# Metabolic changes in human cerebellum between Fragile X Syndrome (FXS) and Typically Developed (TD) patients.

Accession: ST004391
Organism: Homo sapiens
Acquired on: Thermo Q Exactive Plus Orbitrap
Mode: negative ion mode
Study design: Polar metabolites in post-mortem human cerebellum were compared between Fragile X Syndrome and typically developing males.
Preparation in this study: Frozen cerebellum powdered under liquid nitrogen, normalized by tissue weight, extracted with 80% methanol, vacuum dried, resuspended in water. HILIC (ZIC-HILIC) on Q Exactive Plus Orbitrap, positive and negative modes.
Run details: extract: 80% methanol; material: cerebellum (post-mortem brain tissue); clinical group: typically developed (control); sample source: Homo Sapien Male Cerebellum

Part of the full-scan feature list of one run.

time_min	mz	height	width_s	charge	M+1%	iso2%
0.77	184.062	4.5e4	4	-	-	-
0.77	190.073	4.4e4	6	-	-	-
0.77	201.077	4.4e4	9	-	-	-
0.77	225.089	4.3e4	4	-	-	-
0.77	146.035	4.2e4	6	-	-	-
0.77	228.089	4.1e4	4	-	-	-
0.77	196.062	3.7e4	4	-	-	-
0.77	161.046	3.6e4	16	-	-	-
0.77	135.055	3.2e4	18	-	-	-
0.77	239.105	3.2e4	4	-	-	-
0.77	242.104	3.1e4	4	-	-	-
0.77	218.969	2.9e4	69	-	-	-
0.77	151.050	2.5e4	34	-	-	-
0.77	224.093	2.5e4	7	-	-	-
0.77	243.100	2.5e4	5	-	-	-
0.80	108.019	2.8e4	10	-	-	-
0.82	134.894	2.0e5	15	-	-	-
0.89	97.028	2.5e4	9	-	-	-
0.92	84.008	1.7e5	7	-	-	-
0.92	100.984	1.3e5	116	-	-	-
0.92	88.039	1.0e5	51	-	-	-
0.94	76.003	3.3e4	6	-	-	-
0.95	225.089	3.2e4	9	-	-	-
0.97	121.028	2.1e5	9	-	-	-
0.97	134.035	1.5e5	7	-	-	-
0.97	148.051	1.4e5	6	-	-	-
0.97	123.055	1.2e5	19	-	-	-
0.97	105.045	1.1e5	6	-	-	-
0.97	92.024	1.1e5	7	-	-	-
0.97	136.051	1.1e5	9	-	-	-
0.97	131.035	1.0e5	6	-	-	-
0.97	121.051	8.9e4	9	-	-	-
0.97	122.035	8.2e4	9	-	-	-
0.97	124.050	8.0e4	7	-	-	-
0.97	99.019	7.8e4	10	-	-	-
0.97	175.062	6.5e4	7	-	-	-
0.97	111.055	6.0e4	10	-	-	-
0.97	108.019	5.0e4	7	-	-	-
0.97	134.071	4.9e4	6	-	-	-
0.97	110.035	4.6e4	9	-	-	-
0.97	213.089	4.5e4	4	-	-	-
0.97	149.046	4.5e4	7	-	-	-
0.97	93.008	4.0e4	9	-	-	-
0.97	166.061	3.5e4	18	-	-	-
0.97	200.093	3.3e4	4	-	-	-
0.97	161.082	3.0e4	10	-	-	-
0.97	146.035	2.9e4	6	-	-	-
0.97	119.024	2.9e4	4	-	-	-
0.97	210.078	2.6e4	6	-	-	-
0.99	75.007	1.8e5	32	-	-	-
0.99	150.066	1.4e5	7	-	-	-
0.99	82.028	1.3e5	12	-	-	-
0.99	82.040	1.1e5	10	-	-	-
0.99	120.065	1.0e5	22	-	-	-
0.99	107.024	8.8e4	19	-	-	-
0.99	114.018	7.9e4	12	-	-	-
0.99	138.066	7.2e4	12	-	-	-
0.99	125.034	6.0e4	12	-	-	-
0.99	97.039	5.9e4	9	-	-	-
0.99	144.056	4.8e4	7	-	-	-
0.99	165.077	4.4e4	6	-	-	-
0.99	101.034	2.4e4	12	-	-	-
1.02	72.008	2.6e4	37	-	-	-
1.04	110.975	3.0e4	42	-	-	-
1.09	207.139	2.8e4	67	-	-	-
1.09	204.913	2.6e4	51	-	-	-
1.11	91.021	1.9e5	18	-	-	-
1.14	120.056	1.4e5	18	-	-	-
1.14	157.051	1.3e5	10	-	-	-
1.14	136.051	1.1e5	10	-	-	-
1.14	147.067	9.9e4	6	-	-	-
1.14	131.035	9.5e4	7	-	-	-
1.14	175.062	8.0e4	13	-	-	-
1.14	146.071	5.8e4	9	-	-	-
1.14	149.046	4.8e4	9	-	-	-
1.14	187.061	3.9e4	15	-	-	-
1.14	161.045	3.7e4	7	-	-	-
1.14	97.028	3.2e4	6	-	-	-
1.14	228.089	2.9e4	4	-	-	-
1.16	121.028	1.9e5	31	-	-	-
1.16	120.065	1.2e5	7	-	-	-
1.16	150.066	1.0e5	18	-	-	-
1.16	110.035	4.8e4	12	-	-	-
1.16	108.019	4.0e4	16	-	-	-
1.19	166.914	2.9e4	73	-	-	-
1.19	156.066	2.6e4	18	-	-	-
1.21	133.991	1.9e5	40	-	-	-
1.26	97.028	2.9e4	10	-	-	-
1.28	91.021	1.9e5	12	-	-	-
1.28	120.065	1.1e5	13	-	-	-
1.33	71.012	3.2e4	88	-	-	-
1.33	173.117	2.5e4	59	-	-	-
1.36	84.008	1.8e5	15	-	-	-
1.36	138.019	2.6e4	28	-	-	-
1.41	132.056	1.3e5	6	-	-	-
1.43	137.923	2.4e4	32	-	-	-
1.45	75.007	1.6e5	28	-	-	-
1.48	82.028	1.9e5	13	-	-	-
1.48	91.029	1.9e5	4	-	-	-
1.48	92.024	1.5e5	13	-	-	-
1.48	163.062	1.5e5	16	-	-	-
1.48	136.051	1.4e5	15	-	-	-
1.48	123.055	1.3e5	15	-	-	-
1.48	82.040	1.2e5	15	-	-	-
1.48	122.035	1.0e5	13	-	-	-
1.48	124.050	1.0e5	15	-	-	-
1.48	99.019	9.9e4	13	-	-	-
1.48	138.066	9.1e4	15	-	-	-
1.48	107.024	9.0e4	15	-	-	-
1.48	110.035	8.9e4	7	-	-	-
1.48	111.055	8.2e4	13	-	-	-
1.48	125.035	6.9e4	15	-	-	-
1.48	95.024	6.7e4	16	-	-	-
1.48	108.019	6.4e4	13	-	-	-
1.48	146.071	6.3e4	13	-	-	-
1.48	134.071	5.1e4	15	-	-	-
1.48	111.019	5.1e4	20	-	-	-
1.48	93.008	5.1e4	13	-	-	-
1.48	165.077	4.7e4	13	-	-	-
1.48	108.055	4.6e4	12	-	-	-
1.48	173.046	4.6e4	15	-	-	-
1.48	113.034	4.2e4	16	-	-	-
1.48	166.061	3.8e4	16	-	-	-
1.48	152.046	3.8e4	15	-	-	-
1.48	225.089	3.7e4	4	-	-	-
1.48	140.045	3.2e4	12	-	-	-
1.48	161.893	3.0e4	13	-	-	-
1.48	150.030	2.9e4	13	-	-	-
1.48	135.055	2.8e4	15	-	-	-
1.48	140.071	2.8e4	79	-	-	-
1.48	135.067	2.8e4	6	-	-	-
1.48	132.019	2.7e4	10	-	-	-
1.48	158.046	2.7e4	6	-	-	-
1.48	112.039	2.4e4	83	-	-	-
1.50	183.138	2.7e4	31	-	-	-
1.55	127.039	2.5e4	9	-	-	-
1.58	134.894	2.2e5	16	-	-	-
1.58	130.050	2.6e4	54	-	-	-
1.60	91.029	2.1e5	7	-	-	-
1.60	131.035	1.8e5	13	-	-	-
1.60	130.040	1.6e5	15	-	-	-
1.60	186.078	1.5e5	13	-	-	-
1.60	120.065	1.2e5	21	-	-	-
1.60	133.051	1.2e5	15	-	-	-
1.60	162.066	9.3e4	15	-	-	-
1.60	147.067	9.1e4	15	-	-	-
1.60	198.078	8.4e4	15	-	-	-
1.60	177.077	6.8e4	15	-	-	-
1.60	144.056	6.6e4	13	-	-	-
1.60	187.062	6.1e4	13	-	-	-
1.60	213.089	6.1e4	9	-	-	-
1.60	184.062	5.0e4	13	-	-	-
1.60	200.094	4.2e4	13	-	-	-
1.60	160.051	4.0e4	13	-	-	-
1.60	201.077	3.7e4	15	-	-	-
1.60	212.094	3.7e4	13	-	-	-
1.60	243.100	3.5e4	4	-	-	-
1.60	133.040	3.1e4	13	-	-	-
1.60	119.024	3.0e4	15	-	-	-
1.60	158.892	2.6e4	29	-	-	-
1.60	174.066	2.6e4	10	-	-	-
1.60	223.073	2.5e4	3	-	-	-
1.63	148.051	1.9e5	15	-	-	-
1.63	171.067	1.9e5	15	-	-	-
1.63	157.051	1.9e5	15	-	-	-
1.63	120.056	1.7e5	15	-	-	-
1.63	150.066	1.7e5	12	-	-	-
1.63	134.035	1.7e5	16	-	-	-
1.63	159.067	1.4e5	15	-	-	-
1.63	105.045	1.3e5	15	-	-	-
1.63	118.040	1.2e5	15	-	-	-
1.63	121.051	1.1e5	16	-	-	-
1.63	175.062	1.1e5	16	-	-	-
1.63	189.077	9.2e4	15	-	-	-
1.63	173.082	8.0e4	16	-	-	-
1.63	172.062	7.6e4	13	-	-	-
1.63	149.046	6.9e4	15	-	-	-
1.63	202.073	5.7e4	7	-	-	-
1.63	210.078	5.4e4	13	-	-	-
1.63	161.046	5.4e4	9	-	-	-
1.63	190.073	5.2e4	9	-	-	-
1.63	225.089	4.9e4	7	-	-	-
1.63	183.067	4.7e4	9	-	-	-
1.63	116.024	4.4e4	12	-	-	-
1.63	96.055	4.3e4	13	-	-	-
1.63	203.093	3.6e4	15	-	-	-
1.63	174.078	3.4e4	6	-	-	-
1.63	191.093	3.3e4	6	-	-	-
1.63	97.028	3.3e4	7	-	-	-
1.63	228.089	3.3e4	6	-	-	-
1.63	230.104	3.1e4	7	-	-	-
1.63	135.067	2.6e4	6	-	-	-
1.63	239.105	2.6e4	7	-	-	-
1.67	109.039	1.4e5	6	-	-	-
1.70	121.028	2.0e5	13	-	-	-
1.72	84.008	1.8e5	23	-	-	-
1.75	134.894	2.3e5	6	-	-	-
1.77	131.035	1.8e5	6	-	-	-
1.77	134.035	1.5e5	6	-	-	-
1.77	157.051	1.4e5	6	-	-	-
